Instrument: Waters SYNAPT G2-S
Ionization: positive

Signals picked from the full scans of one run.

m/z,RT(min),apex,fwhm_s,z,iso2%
242.097,4.83,4.8e2,7,-,-
194.954,4.84,1.6e3,123,-,-
149.014,4.84,8.2e2,87,-,-
327.122,4.84,4.8e2,6,-,-
222.961,4.87,1.3e3,94,-,-
156.974,4.87,3.3e2,13,-,-
104.009,4.89,9.0e2,125,-,-
180.986,4.92,9.8e2,75,-,-
280.096,4.92,4.1e2,19,-,-
106.992,4.94,1.8e3,148,-,-
299.924,4.94,3.4e2,34,-,-
294.906,4.94,3.3e2,19,-,-
374.254,4.96,3.7e3,4,1,-
165.036,4.96,4.1e2,22,-,-
130.008,4.98,3.7e3,163,-,-
204.950,4.98,1.5e3,123,-,-
190.945,4.98,1.2e3,104,-,-
196.962,4.98,4.1e2,31,-,-
159.957,5.01,5.6e2,17,-,-
103.009,5.03,3.3e3,163,-,-
441.202,5.03,8.9e2,5,1,-
150.092,5.03,4.4e2,5,-,-
463.186,5.03,4.4e2,5,-,-
131.003,5.04,1.8e3,122,-,-
226.102,5.04,4.3e2,5,-,-
282.927,5.04,3.5e2,3,-,-
200.128,5.06,3.8e3,5,1,-
284.118,5.06,8.0e2,4,-,-
270.092,5.06,4.5e2,5,-,-
283.124,5.06,4.0e2,4,-,-
198.996,5.06,3.7e2,13,-,-
125.096,5.08,1.0e3,5,-,-
238.075,5.08,4.8e2,5,-,-
198.106,5.08,3.2e2,7,-,-
145.031,5.10,2.4e3,122,-,-
267.952,5.11,7.6e2,68,-,-
209.981,5.11,3.5e2,28,-,-
207.985,5.14,1.3e3,135,-,-
120.024,5.14,5.6e2,62,-,-
268.922,5.14,4.3e2,27,-,-
